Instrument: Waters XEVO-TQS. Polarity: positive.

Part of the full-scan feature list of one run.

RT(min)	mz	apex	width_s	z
2.96	370.924	1.1e7	8	-
2.98	402.483	1.2e7	6	-
2.98	778.797	1.2e7	19	-
3.00	349.223	1.6e7	98	-
3.00	371.244	1.3e7	5	-
3.02	262.800	1.6e7	25	-
3.02	263.184	1.4e7	13	-
3.02	371.052	1.2e7	36	-
3.03	181.239	1.9e7	66	-
3.03	415.030	1.3e7	22	-
3.03	415.094	1.3e7	38	-
3.05	180.919	2.2e7	114	-
3.05	180.599	1.5e7	22	-
3.05	181.303	1.4e7	15	-
3.05	262.608	1.3e7	18	-
3.05	414.838	1.1e7	14	-
3.05	393.201	1.1e7	7	-
3.05	778.605	1.1e7	5	-
3.05	392.817	1.0e7	7	-
3.07	181.175	2.2e7	89	-
3.07	263.120	1.7e7	23	-
3.07	263.056	1.6e7	26	-
3.07	262.928	1.5e7	20	-
3.07	262.736	1.5e7	24	-
3.07	778.989	1.2e7	5	-
3.07	140.393	1.1e7	8	-
3.09	180.727	1.7e7	65	-
3.10	181.047	2.4e7	35	-
3.10	180.855	2.3e7	78	-
3.10	140.329	2.2e7	77	-
3.10	180.983	2.2e7	88	-
3.10	181.111	2.2e7	86	-
3.10	180.791	2.0e7	79	-
3.10	180.663	1.9e7	24	-
3.10	180.535	1.6e7	12	-
3.10	778.925	1.3e7	11	-
3.10	460.608	1.2e7	18	-
3.10	488.005	1.2e7	8	-
3.12	139.497	2.2e7	42	-
3.12	262.672	1.4e7	17	-
3.12	348.839	1.3e7	66	-
3.12	331.555	1.2e7	6	-
3.12	570.067	1.2e7	7	-
3.17	139.113	2.6e7	4	-
3.17	138.921	2.5e7	4	-
3.17	138.985	2.4e7	4	-
3.17	138.857	2.4e7	4	-
3.17	139.049	2.3e7	4	-
3.17	139.177	2.3e7	4	-
3.17	138.728	2.3e7	4	-
3.17	362.794	1.4e7	81	-
3.17	402.163	1.4e7	35	-
3.19	326.369	1.6e7	24	-
3.19	402.227	1.5e7	69	-
3.19	402.483	1.4e7	14	-
3.21	834.738	2.6e7	16	-
3.21	834.930	2.4e7	15	-
3.21	834.866	2.4e7	16	-
3.21	835.058	2.2e7	15	-
3.21	834.674	2.2e7	22	-
3.21	687.203	1.7e7	19	-
3.21	831.282	1.6e7	12	-
3.21	835.314	1.6e7	17	-
3.21	835.442	1.6e7	8	-
3.21	761.643	1.5e7	13	-
3.23	760.875	2.6e7	21	-
3.23	760.939	2.4e7	25	-
3.23	761.003	2.4e7	19	-
3.23	761.259	2.3e7	39	-
3.23	686.819	2.2e7	23	-
3.23	834.994	2.1e7	18	-
3.23	835.122	2.1e7	14	-
3.23	835.186	2.0e7	16	-
3.23	761.323	1.9e7	19	-
3.23	757.291	1.9e7	16	-
3.23	835.250	1.8e7	22	-
3.23	761.451	1.8e7	14	-
3.23	835.378	1.7e7	7	-
3.23	761.771	1.6e7	13	-
3.23	761.835	1.6e7	12	-
3.23	541.966	1.5e7	16	-
3.23	761.899	1.5e7	15	-
3.23	762.027	1.4e7	12	-
3.23	762.219	1.3e7	10	-
3.23	326.561	1.3e7	17	-
3.25	761.067	2.6e7	17	-
3.25	760.747	2.6e7	20	-
3.25	686.499	2.4e7	16	-
3.25	611.929	2.4e7	13	-
3.25	761.131	2.4e7	21	-
3.25	761.195	2.3e7	23	-
3.25	686.563	2.3e7	19	-
3.25	611.801	2.1e7	14	-
3.25	686.947	2.1e7	17	-
3.25	611.545	2.1e7	13	-
3.25	686.883	2.0e7	63	-
3.25	687.075	2.0e7	16	-
3.25	761.387	1.9e7	20	-
3.25	761.515	1.7e7	14	-
3.25	762.091	1.5e7	6	-
